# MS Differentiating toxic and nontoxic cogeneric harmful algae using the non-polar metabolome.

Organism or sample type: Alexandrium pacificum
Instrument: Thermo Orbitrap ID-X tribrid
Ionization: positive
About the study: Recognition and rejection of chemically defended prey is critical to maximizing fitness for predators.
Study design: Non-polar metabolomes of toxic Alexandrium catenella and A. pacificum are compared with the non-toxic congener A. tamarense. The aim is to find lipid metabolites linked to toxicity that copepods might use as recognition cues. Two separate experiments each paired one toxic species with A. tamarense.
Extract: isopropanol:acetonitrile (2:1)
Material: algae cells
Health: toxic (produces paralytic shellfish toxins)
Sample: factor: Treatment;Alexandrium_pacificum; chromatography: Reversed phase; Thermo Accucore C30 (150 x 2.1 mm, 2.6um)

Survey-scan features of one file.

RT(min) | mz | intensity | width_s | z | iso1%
0.85 | 359.206 | 4.3e6 | 6 | - | -
0.85 | 355.175 | 3.8e6 | 8 | - | -
0.85 | 295.154 | 3.6e6 | 7 | - | -
0.85 | 520.275 | 3.5e6 | 9 | - | -
0.85 | 311.149 | 3.5e6 | 7 | - | -
0.85 | 211.133 | 3.5e6 | 7 | - | -
0.85 | 474.233 | 3.4e6 | 8 | - | -
0.85 | 342.191 | 3.4e6 | 8 | - | -
0.85 | 328.175 | 3.3e6 | 6 | - | -
0.85 | 183.102 | 3.2e6 | 7 | - | -
0.85 | 279.159 | 2.8e6 | 10 | - | -
0.85 | 177.127 | 2.8e6 | 5 | - | -
0.85 | 179.107 | 2.7e6 | 8 | - | -
0.85 | 235.133 | 2.7e6 | 6 | - | -
0.85 | 416.192 | 2.3e6 | 7 | - | -
0.85 | 450.233 | 2.2e6 | 9 | - | -
0.85 | 367.175 | 1.8e6 | 7 | - | -
0.85 | 262.165 | 1.8e6 | 6 | - | -
0.85 | 159.117 | 1.7e6 | 6 | - | -
0.85 | 442.207 | 1.6e6 | 6 | - | -
0.85 | 293.138 | 1.6e6 | 6 | - | -
0.85 | 307.154 | 1.6e6 | 9 | - | -
0.85 | 153.091 | 1.6e6 | 11 | - | -
0.85 | 273.170 | 1.6e6 | 8 | - | -
0.85 | 397.186 | 1.5e6 | 9 | - | -
0.85 | 517.284 | 1.5e6 | 8 | - | -
0.85 | 263.128 | 1.5e6 | 3 | - | -
0.85 | 289.184 | 1.3e6 | 4 | - | -
0.85 | 291.159 | 1.2e6 | 7 | - | -
0.85 | 431.264 | 1.2e6 | 4 | - | -
0.85 | 259.154 | 1.1e6 | 6 | - | -
0.85 | 289.165 | 8.8e5 | 6 | - | -
0.86 | 406.243 | 4.6e6 | 8 | - | -
0.86 | 325.165 | 4.2e6 | 7 | - | -
0.86 | 229.143 | 3.0e6 | 6 | - | -
0.86 | 181.122 | 2.8e6 | 6 | - | -
0.86 | 506.260 | 2.7e6 | 8 | - | -
0.86 | 415.233 | 2.5e6 | 10 | - | -
0.86 | 500.249 | 2.3e6 | 8 | - | -
0.86 | 321.170 | 2.3e6 | 7 | - | -
0.86 | 167.107 | 2.2e6 | 9 | - | -
0.86 | 427.233 | 2.1e6 | 10 | - | -
0.86 | 263.164 | 2.1e6 | 9 | - | -
0.86 | 256.154 | 2.1e6 | 5 | - | -
0.86 | 562.286 | 2.1e6 | 10 | - | -
0.86 | 398.217 | 2.0e6 | 10 | - | -
0.86 | 306.191 | 2.0e6 | 7 | - | -
0.86 | 395.206 | 1.9e6 | 8 | - | -
0.86 | 472.218 | 1.9e6 | 6 | - | -
0.86 | 175.112 | 1.9e6 | 8 | - | -
0.86 | 548.270 | 1.9e6 | 8 | - | -
0.86 | 403.216 | 1.8e6 | 7 | - | -
0.86 | 401.217 | 1.8e6 | 11 | - | -
0.86 | 353.159 | 1.7e6 | 6 | - | -
0.86 | 199.133 | 1.3e6 | 3 | - | -
0.86 | 429.212 | 1.3e6 | 4 | - | -
0.86 | 604.296 | 1.2e6 | 7 | - | -
0.86 | 473.257 | 1.2e6 | 9 | - | -
0.86 | 528.244 | 1.2e6 | 4 | - | -
0.86 | 403.233 | 1.1e6 | 4 | - | -
0.86 | 443.228 | 1.1e6 | 4 | - | -
0.86 | 616.296 | 1.1e6 | 8 | - | -
0.86 | 427.196 | 9.2e5 | 6 | - | -
0.87 | 450.270 | 4.8e6 | 6 | - | -
0.87 | 458.238 | 4.7e6 | 9 | - | -
0.87 | 369.191 | 3.7e6 | 6 | - | -
0.87 | 414.212 | 3.6e6 | 8 | - | -
0.87 | 309.170 | 3.6e6 | 11 | - | -
0.87 | 518.260 | 3.4e6 | 9 | - | -
0.87 | 419.247 | 3.0e6 | 7 | - | -
0.87 | 436.254 | 2.9e6 | 10 | - | -
0.87 | 544.275 | 2.9e6 | 10 | - | -
0.87 | 399.201 | 2.6e6 | 8 | - | -
0.87 | 572.307 | 2.4e6 | 11 | - | -
0.87 | 486.233 | 2.2e6 | 10 | - | -
0.87 | 413.217 | 2.2e6 | 9 | - | -
0.87 | 384.202 | 2.2e6 | 7 | - | -
0.87 | 546.255 | 1.9e6 | 7 | - | -
0.87 | 411.201 | 1.7e6 | 9 | - | -
0.87 | 290.196 | 1.6e6 | 5 | - | -
0.87 | 618.312 | 1.6e6 | 12 | - | -
0.87 | 433.226 | 1.5e6 | 8 | - | -
0.87 | 365.195 | 1.4e6 | 6 | - | -
0.87 | 572.270 | 1.4e6 | 6 | - | -
0.87 | 440.228 | 1.2e6 | 4 | - | -
0.87 | 586.286 | 1.2e6 | 8 | - | -
0.87 | 431.228 | 1.2e6 | 5 | - | -
0.87 | 415.196 | 1.1e6 | 7 | - | -
0.87 | 674.338 | 1.1e6 | 3 | - | -
0.87 | 422.275 | 9.5e5 | 4 | - | -
0.88 | 428.228 | 4.1e6 | 8 | 1 | 31
0.88 | 195.138 | 3.9e6 | 6 | - | -
0.88 | 546.291 | 3.9e6 | 11 | - | -
0.88 | 385.222 | 3.5e6 | 13 | - | -
0.88 | 532.275 | 3.4e6 | 12 | 1 | 39
0.88 | 375.221 | 3.4e6 | 7 | - | -
0.88 | 514.265 | 2.5e6 | 10 | - | -
0.88 | 470.238 | 2.3e6 | 7 | - | -
0.88 | 528.280 | 2.3e6 | 10 | - | -
0.88 | 516.244 | 2.2e6 | 7 | - | -
0.88 | 449.257 | 2.2e6 | 11 | - | -
0.88 | 588.301 | 2.0e6 | 15 | - | -
0.88 | 498.270 | 1.8e6 | 12 | - | -
0.88 | 429.248 | 1.7e6 | 9 | - | -
0.88 | 276.181 | 1.6e6 | 8 | - | -
0.88 | 155.107 | 1.6e6 | 13 | - | -
0.88 | 632.328 | 1.6e6 | 10 | - | -
0.88 | 348.238 | 1.5e6 | 12 | - | -
0.88 | 387.221 | 1.4e6 | 7 | - | -
0.88 | 439.233 | 1.4e6 | 10 | - | -
0.88 | 658.343 | 1.3e6 | 7 | - | -
0.88 | 189.127 | 1.2e6 | 7 | - | -
0.88 | 644.328 | 1.2e6 | 8 | - | -
0.88 | 312.189 | 1.1e6 | 8 | - | -
0.89 | 472.254 | 4.9e6 | 10 | - | -
0.89 | 323.185 | 4.2e6 | 10 | - | -
0.89 | 213.149 | 4.1e6 | 4 | - | -
0.89 | 560.307 | 4.0e6 | 15 | 1 | 28
0.89 | 371.206 | 3.9e6 | 8 | - | -
0.89 | 397.222 | 3.3e6 | 12 | - | -
0.89 | 464.249 | 3.0e6 | 10 | - | -
0.89 | 300.217 | 2.9e6 | 5 | - | -
0.89 | 293.175 | 2.8e6 | 9 | - | -
0.89 | 337.201 | 2.5e6 | 15 | - | -
0.89 | 411.238 | 2.3e6 | 12 | - | -
0.89 | 489.289 | 2.3e6 | 12 | - | -
0.89 | 574.286 | 1.7e6 | 10 | - | -
0.89 | 566.317 | 1.7e6 | 10 | - | -
0.89 | 503.268 | 1.6e6 | 8 | - | -
0.89 | 662.338 | 1.5e6 | 7 | - | -
0.89 | 363.221 | 1.4e6 | 8 | - | -
0.89 | 630.312 | 1.3e6 | 8 | - | -
0.89 | 457.243 | 1.2e6 | 9 | - | -
0.89 | 426.212 | 1.2e6 | 6 | - | -
0.89 | 556.275 | 9.6e5 | 5 | - | -
0.90 | 281.175 | 4.5e6 | 9 | - | -
0.90 | 534.291 | 4.4e6 | 10 | - | -
0.90 | 343.212 | 4.1e6 | 8 | - | -
0.90 | 383.206 | 4.0e6 | 10 | - | -
0.90 | 342.227 | 4.0e6 | 6 | - | -
0.90 | 355.212 | 3.9e6 | 11 | - | -
0.90 | 286.201 | 3.6e6 | 7 | - | -
0.90 | 478.265 | 3.6e6 | 12 | - | -
0.90 | 574.322 | 3.6e6 | 16 | - | -
0.90 | 356.207 | 3.3e6 | 10 | - | -
0.90 | 442.244 | 3.1e6 | 9 | - | -
0.90 | 558.291 | 2.8e6 | 7 | - | -
0.90 | 207.138 | 2.6e6 | 8 | - | -
0.90 | 590.317 | 2.6e6 | 14 | - | -
0.90 | 392.264 | 2.6e6 | 7 | - | -
0.90 | 225.149 | 2.5e6 | 8 | - | -
0.90 | 379.211 | 2.3e6 | 8 | - | -
0.90 | 522.291 | 2.2e6 | 9 | - | -
0.90 | 484.254 | 2.2e6 | 8 | - | -
0.90 | 508.275 | 2.2e6 | 7 | - | -
0.90 | 307.190 | 2.1e6 | 15 | - | -
0.90 | 422.238 | 2.1e6 | 7 | - | -
0.90 | 530.260 | 2.1e6 | 9 | - | -
0.90 | 602.317 | 2.0e6 | 14 | - | -
0.90 | 351.180 | 2.0e6 | 10 | - | -
0.90 | 425.217 | 1.8e6 | 9 | - | -
0.90 | 381.191 | 1.7e6 | 11 | - | -
0.90 | 157.086 | 1.6e6 | 17 | - | -
0.90 | 359.226 | 1.6e6 | 12 | - | -
0.90 | 321.206 | 1.5e6 | 17 | - | -
0.90 | 508.312 | 1.4e6 | 6 | - | -
0.90 | 298.173 | 1.3e6 | 8 | - | -
0.90 | 550.286 | 1.3e6 | 12 | - | -
0.90 | 471.259 | 1.2e6 | 13 | - | -
0.90 | 570.291 | 1.2e6 | 6 | - | -
0.90 | 305.175 | 1.2e6 | 9 | - | -
0.90 | 191.143 | 1.2e6 | 6 | - | -
0.90 | 391.252 | 1.1e6 | 9 | - | -
0.90 | 409.222 | 1.1e6 | 5 | - | -
0.90 | 584.307 | 1.1e6 | 12 | - | -
0.91 | 243.159 | 4.7e6 | 4 | - | -
0.91 | 544.312 | 4.5e6 | 16 | 1 | 36
0.91 | 562.322 | 4.3e6 | 17 | 1 | 29
0.91 | 295.190 | 4.3e6 | 10 | - | -
0.91 | 314.233 | 3.7e6 | 7 | - | -
0.91 | 356.243 | 3.4e6 | 7 | - | -
0.91 | 542.296 | 2.0e6 | 15 | - | -
0.91 | 578.317 | 2.0e6 | 19 | - | -
0.91 | 277.180 | 1.9e6 | 10 | - | -
0.91 | 620.328 | 1.8e6 | 15 | - | -
0.91 | 606.312 | 1.6e6 | 10 | - | -
0.91 | 501.289 | 1.5e6 | 4 | - | -
0.91 | 592.296 | 1.1e6 | 7 | - | -
0.91 | 301.201 | 1.0e6 | 6 | - | -
0.92 | 227.164 | 4.3e6 | 5 | - | -
0.93 | 357.227 | 4.0e6 | 7 | - | -
0.93 | 412.233 | 2.1e6 | 9 | - | -
0.93 | 494.296 | 2.0e6 | 9 | - | -
0.93 | 173.449 | 1.7e6 | 15 | - | -
0.93 | 614.317 | 1.6e6 | 11 | - | -
0.93 | 690.370 | 1.2e6 | 15 | - | -
0.93 | 495.257 | 1.1e6 | 10 | - | -
0.94 | 209.154 | 4.2e6 | 6 | - | -
0.94 | 367.212 | 3.7e6 | 16 | - | -
0.94 | 353.196 | 3.6e6 | 10 | - | -
